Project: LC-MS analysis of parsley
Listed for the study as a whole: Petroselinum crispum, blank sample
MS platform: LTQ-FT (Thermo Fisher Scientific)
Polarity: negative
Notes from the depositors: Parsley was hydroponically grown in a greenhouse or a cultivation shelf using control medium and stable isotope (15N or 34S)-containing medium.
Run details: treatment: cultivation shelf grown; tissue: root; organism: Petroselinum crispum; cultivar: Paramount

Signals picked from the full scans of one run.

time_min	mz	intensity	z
34.01	679.2088	2.6e4	1
34.01	907.2361	1.7e4	1
34.04	934.2468	5.4e4	1
34.04	833.2358	5.2e4	1
34.04	475.1456	4.5e4	1
34.04	887.3033	1.4e4	-
34.04	755.2614	1.3e4	-
34.04	1039.2798	1.2e4	-
34.08	599.0924	3.6e4	-
34.08	889.3330	2.8e4	1
34.08	872.2467	1.9e4	1
34.12	503.1408	5.5e4	1
34.12	903.2773	3.6e4	-
34.12	934.2833	2.6e4	1
34.12	457.1352	1.7e4	1
34.12	513.2189	1.5e4	1
34.16	1013.3148	2.0e4	1
34.16	508.1308	1.9e4	1
34.16	579.1567	1.7e4	1
34.16	750.2112	1.4e4	-
34.20	531.1355	3.3e4	1
34.20	863.2832	3.1e4	1
34.24	648.2144	2.3e4	1
34.30	367.1610	5.4e4	1
34.33	393.1766	4.5e4	1
34.33	430.1567	2.2e4	1
34.33	887.3036	2.1e4	1
34.37	613.1773	6.6e4	1
34.37	582.1676	2.3e4	1
34.37	1039.3165	1.8e4	1
34.40	937.2838	1.3e4	1
34.44	417.1402	7.3e4	1
34.44	463.1458	4.1e4	1
34.44	503.1773	1.4e4	1
34.44	480.1360	1.2e4	-
34.48	695.2400	4.1e4	1
34.48	525.2191	1.9e4	1
34.52	717.2244	1.5e4	1
34.56	539.2345	1.6e4	1
34.60	963.2985	1.5e4	1
34.60	502.1568	1.5e4	1
34.64	525.1616	2.5e4	1
34.64	677.2870	1.3e4	1
34.71	405.0497	2.8e4	1
34.71	493.1926	2.0e4	1
34.71	537.1976	1.4e4	1
34.78	729.2136	1.5e4	-
34.86	835.2147	6.0e4	1
34.86	741.2452	1.6e4	1
34.86	652.1550	1.4e4	-
34.86	1145.3232	1.2e4	1
34.90	534.1286	2.8e4	-
34.90	1027.2941	2.5e4	1
34.90	362.0727	1.3e4	1
34.93	593.2086	6.9e4	1
34.93	429.1403	2.1e4	-
34.93	847.2881	2.1e4	1
34.93	345.0827	1.5e4	-
34.97	473.1299	1.8e4	1
35.00	965.3156	2.4e4	1
35.00	583.2032	2.2e4	-
35.00	395.1684	1.9e4	1
35.04	517.1563	4.5e4	1
35.04	437.1663	1.3e4	1
35.08	489.1613	1.5e4	-
35.16	561.1460	6.2e4	1
35.16	1083.3421	5.6e4	1
35.16	517.1199	5.0e4	-
35.20	1331.4692	2.0e4	1
35.35	293.1240	4.2e4	-
35.35	476.2071	3.1e4	1
35.35	495.1718	3.0e4	1
35.35	603.1567	1.2e4	1
35.42	713.2295	7.0e4	1
35.42	285.0615	1.3e4	-
35.46	661.1981	4.0e4	1
35.46	579.1930	2.2e4	1
35.46	531.1720	1.5e4	-
35.46	455.0973	1.2e4	1
35.50	505.1928	2.7e4	1
35.50	595.1304	1.4e4	1
35.50	527.2346	1.3e4	1
35.54	659.2404	2.4e4	1
35.54	587.2556	2.1e4	1
35.54	549.1251	1.4e4	1
35.58	673.2919	7.1e4	1
35.58	442.1565	3.1e4	1
35.58	455.1769	1.8e4	1
35.58	525.2191	1.7e4	1
35.58	508.2037	1.6e4	1
35.58	901.2259	1.6e4	1
35.58	709.2924	1.2e4	1
35.66	523.2034	5.2e4	1
35.69	361.1503	4.2e4	1
35.69	619.1514	3.6e4	1
35.69	787.1936	1.7e4	1
35.69	419.1857	1.3e4	-
35.77	519.1719	1.9e4	1
35.81	547.1305	5.8e4	1
35.81	529.2501	3.4e4	1
35.81	521.1876	1.6e4	1
35.91	795.3289	1.7e4	1
35.95	407.1015	1.4e4	-
35.99	509.2239	3.8e4	1
36.03	941.3507	5.7e4	1
36.03	491.0897	1.3e4	-
36.03	520.1308	1.3e4	1
36.03	591.1566	1.2e4	1
36.06	809.3082	6.7e4	-
36.06	915.2780	3.3e4	1
36.09	783.2349	5.6e4	1
36.09	873.2304	1.8e4	1
36.13	435.0603	4.4e4	1
36.13	415.0881	3.8e4	1
36.13	741.1880	2.8e4	1
36.13	647.2189	2.6e4	1
36.13	705.2609	1.7e4	1
36.13	751.2663	1.6e4	1
36.13	388.0885	1.3e4	1
36.17	810.3116	2.6e4	1
36.17	935.2466	2.6e4	1
36.17	531.1355	2.1e4	-
36.17	454.1353	1.6e4	1
36.17	563.2344	1.5e4	1
36.17	633.2036	1.3e4	1
36.20	619.2240	4.1e4	1
36.20	655.1514	1.6e4	1
36.20	401.1089	1.5e4	1
36.20	939.2776	1.5e4	1
36.20	989.3154	1.3e4	1
36.24	735.2346	5.4e4	1
36.27	497.1511	6.3e4	1
36.27	293.1240	4.4e4	1
36.27	511.2031	2.9e4	1
36.27	967.4268	2.5e4	1
36.27	777.3397	1.4e4	1
36.35	613.1772	4.8e4	1
36.35	659.1825	3.1e4	1
36.39	641.1722	2.3e4	1
36.39	759.2346	1.7e4	1
36.50	485.1776	5.6e4	1
36.50	531.1831	2.6e4	1
36.58	527.2347	1.9e4	1
36.58	433.2079	1.7e4	1
36.62	515.1405	5.4e4	1
36.62	435.0602	3.6e4	1
36.62	373.1502	2.9e4	1
36.62	431.1195	2.3e4	1
36.62	525.2191	2.2e4	1
36.62	711.2351	1.8e4	1
36.65	677.2293	5.1e4	1
36.65	433.1715	1.4e4	1
36.69	559.2395	2.3e4	1
36.72	661.1982	5.5e4	1
36.72	665.2295	3.3e4	1
36.72	609.2036	1.9e4	1
36.76	431.1559	2.9e4	1
36.80	771.1982	5.4e4	1
36.80	707.2402	1.6e4	1
36.84	505.1928	3.0e4	1
36.84	605.2088	2.3e4	1
36.88	361.1503	2.7e4	1
36.91	379.1609	1.6e4	1
36.91	729.1878	1.4e4	1
36.91	609.2761	1.3e4	1
36.95	603.1929	7.0e4	1
36.95	399.0931	1.7e4	-
36.95	497.2240	1.3e4	1
36.99	471.1506	3.9e4	1
36.99	445.1351	2.7e4	1
37.02	524.1987	1.8e4	1
37.02	361.1767	1.6e4	1
37.06	461.2028	4.2e4	1
37.06	353.0877	2.4e4	1
37.06	523.2034	2.1e4	1
37.09	467.1770	4.6e4	1
37.09	405.0497	3.4e4	-
37.09	515.2345	1.3e4	-
37.12	453.1976	2.3e4	1
37.12	587.1255	1.8e4	1
37.12	639.1567	1.4e4	-
37.16	433.2080	3.5e4	1
37.16	635.2191	1.4e4	1
37.20	473.1663	2.5e4	1
37.20	813.2089	1.4e4	-
37.26	535.1667	2.4e4	1
37.26	823.3055	1.6e4	1
37.30	530.1879	7.3e4	1
37.30	464.1411	7.2e4	1
37.30	849.3033	3.6e4	1
37.30	437.1219	3.4e4	1
37.30	919.3087	1.8e4	1
37.34	565.2501	4.6e4	1
37.34	473.1300	2.0e4	1
37.34	499.1458	1.3e4	1
37.34	614.1578	1.2e4	-
37.38	747.1988	1.5e4	1
37.38	181.0713	1.3e4	-
37.41	861.3034	1.9e4	1
37.41	495.2083	1.7e4	-
37.45	613.2350	2.1e4	-
37.45	551.1772	2.0e4	1
37.48	509.1513	5.5e4	1
37.48	421.1650	1.5e4	1
37.48	487.1458	1.4e4	-
37.48	531.1356	1.4e4	1
37.48	595.2971	1.3e4	-
37.48	591.1930	1.3e4	1
37.51	379.0672	1.4e4	1
37.55	354.1016	2.3e4	-
37.55	783.2684	2.0e4	1
37.59	534.1830	1.3e4	1
37.63	563.2346	4.7e4	1
37.63	879.3327	2.0e4	1
37.63	463.2188	1.8e4	1
37.63	825.3225	1.8e4	1
37.63	821.2542	1.4e4	1
37.63	691.1909	1.4e4	1
37.67	899.3020	5.2e4	1
37.67	485.2242	2.5e4	1
37.67	813.2095	2.2e4	1
37.71	695.1462	7.1e4	1
37.71	997.3568	4.0e4	1
37.71	666.2405	3.4e4	1
37.71	537.1979	2.6e4	1
37.71	1121.4103	1.9e4	1
37.71	685.2350	1.4e4	1
37.75	600.1934	3.1e4	1
37.75	573.1748	1.9e4	1
37.75	561.1826	1.5e4	1
37.75	671.2195	1.3e4	-
37.78	387.1660	2.0e4	1
37.82	533.1877	3.3e4	1
37.82	725.1933	1.9e4	1
37.82	563.1407	1.3e4	1
37.82	325.0928	1.3e4	-
37.86	677.2299	2.8e4	1
37.86	613.2137	2.2e4	1
37.86	824.2830	1.6e4	1
37.86	727.2455	1.6e4	1
37.86	489.1613	1.4e4	-
37.90	525.1617	3.4e4	1
37.94	603.1932	1.9e4	1
37.97	433.1717	1.5e4	1
38.00	1085.3733	2.1e4	1
38.00	435.1873	1.2e4	-
38.03	899.3564	2.0e4	1
38.07	611.1616	6.1e4	1
38.07	749.2148	3.5e4	-
38.07	565.1564	2.0e4	1
38.15	375.1310	1.6e4	1
38.15	681.1670	1.5e4	1
38.19	959.3428	2.4e4	1
38.19	927.3160	2.1e4	1
38.19	879.3154	1.5e4	1
38.19	1121.4110	1.2e4	1
38.22	1089.3836	4.2e4	1
38.22	763.2304	2.5e4	1
38.22	597.1823	2.5e4	1
38.22	1041.3837	2.5e4	1
38.22	559.1668	1.4e4	-
38.26	485.2242	2.0e4	1
38.26	1055.3641	1.4e4	1
38.30	849.3989	1.4e4	1
38.35	517.1563	3.5e4	1
38.35	521.1876	1.5e4	1
38.38	509.2240	2.8e4	1
38.38	489.1613	2.0e4	1
38.38	827.1881	1.7e4	1
38.42	711.2140	1.6e4	1
38.42	441.1071	1.3e4	1
38.46	801.2095	2.0e4	1
38.50	497.2239	4.6e4	-
38.50	327.1085	2.8e4	1
38.50	315.0543	1.7e4	-
38.50	619.1874	1.5e4	1
38.53	747.1985	3.2e4	1
38.53	617.1357	1.6e4	1
38.64	649.2344	1.9e4	-
38.64	674.2275	1.5e4	1
38.68	460.1283	1.7e4	-
38.68	757.2917	1.2e4	1
38.72	499.2032	3.1e4	1
38.72	699.2497	2.5e4	1
38.76	679.2353	4.0e4	1
38.76	411.1329	2.4e4	1
38.80	523.2034	2.2e4	1
38.80	461.1300	1.3e4	1
38.88	567.2294	2.0e4	1
38.88	521.2241	1.8e4	1
38.88	381.1765	1.3e4	-
38.92	487.1456	5.1e4	-
38.92	427.1820	4.5e4	1
38.92	391.1068	2.7e4	1
38.92	461.2029	1.7e4	1
38.92	499.1457	1.5e4	-
38.96	305.0700	2.5e4	1
38.99	651.1563	5.3e4	1
38.99	489.1614	2.5e4	1
38.99	535.1667	2.4e4	1
38.99	537.1975	1.6e4	1
39.07	517.1561	6.3e4	1
39.07	811.1933	5.9e4	1
39.07	488.1490	1.4e4	-
39.11	593.1510	1.3e4	1
39.15	633.2512	5.3e4	1
39.15	583.2031	3.1e4	1
39.15	727.2558	1.7e4	1
39.15	463.2551	1.7e4	1
39.15	679.1516	1.4e4	1
39.15	579.1931	1.4e4	1
39.18	498.1617	1.5e4	1
39.26	551.1772	3.0e4	-
39.26	771.1988	1.4e4	1
39.26	597.1823	1.3e4	-
39.29	725.1562	7.3e4	1
39.29	681.1672	1.4e4	1
39.33	379.1974	1.8e4	1
39.37	505.1928	6.1e4	1
39.37	721.2343	2.5e4	1
39.41	593.2088	2.5e4	-
39.41	1391.4502	1.5e4	1
39.45	787.2666	4.6e4	1
39.45	751.2304	3.0e4	1
39.45	560.1442	1.4e4	1
39.45	995.2873	1.2e4	1
39.49	1159.4487	1.5e4	1
39.49	526.2147	1.4e4	-
39.53	1203.4164	7.0e4	1
39.53	665.1363	3.5e4	1
39.53	501.1618	2.2e4	1
39.56	467.1197	3.4e4	1
39.56	779.2770	2.9e4	1
39.56	299.0594	1.9e4	-
39.56	533.1880	1.7e4	-
39.56	598.2441	1.5e4	1
39.56	1215.4015	1.3e4	1
39.60	553.1781	2.3e4	-
39.60	579.1933	1.8e4	1
39.60	837.2657	1.6e4	1
39.63	975.3163	3.4e4	1
39.63	463.2189	2.7e4	1
39.63	447.1511	1.7e4	-
39.63	427.1822	1.6e4	-
39.67	807.2548	4.2e4	1
39.67	582.1674	1.3e4	-
39.67	881.2189	1.2e4	1
39.70	635.1655	5.9e4	1
39.70	575.1409	2.5e4	-
39.70	648.2149	2.2e4	1
39.70	1011.3730	2.1e4	1
39.70	181.0714	1.5e4	-
39.70	1039.3537	1.3e4	-
39.74	1027.3687	3.8e4	1
39.74	644.1471	3.6e4	1
39.74	543.1644	3.5e4	-
39.74	1089.3478	3.4e4	1
39.74	1101.3324	2.3e4	1
39.74	641.2092	2.1e4	1
39.74	525.2195	1.7e4	1
39.74	601.1416	1.4e4	1
39.74	715.1734	1.3e4	1
39.74	905.2579	1.3e4	1
39.77	893.2731	7.2e4	1
39.77	570.1831	6.7e4	1
39.77	859.3253	2.5e4	1
39.77	879.2940	2.5e4	1
39.77	375.1450	2.4e4	1
39.77	710.1942	2.0e4	1
39.77	617.1281	1.7e4	1
39.77	1163.3135	1.6e4	1
39.77	1017.4211	1.5e4	1
39.77	851.2814	1.4e4	1
39.77	979.3478	1.4e4	1
39.77	614.1662	1.3e4	-
39.81	967.2382	1.9e4	1
39.84	341.0878	3.7e4	-
39.84	351.1297	2.7e4	1
39.84	385.0776	2.4e4	1
39.88	559.1669	4.5e4	1
39.88	499.1460	2.8e4	1
39.88	649.2347	1.4e4	1
39.88	387.0935	1.3e4	-
39.92	587.1619	2.7e4	1
39.92	1029.3631	1.4e4	1
39.95	591.1931	3.5e4	1
39.95	543.1758	2.0e4	1
39.95	883.3828	1.3e4	1
39.98	683.2401	4.4e4	1
39.98	771.2352	4.3e4	1
39.98	811.1937	1.7e4	-
39.98	889.2626	1.3e4	1
40.02	341.1241	1.8e4	-
40.02	632.2198	1.3e4	1
40.06	455.2035	2.2e4	-
40.06	1025.3518	1.8e4	1
40.10	487.0917	5.3e4	1
40.10	389.1816	3.4e4	1
40.10	481.1928	2.4e4	-
40.10	533.1876	2.3e4	1
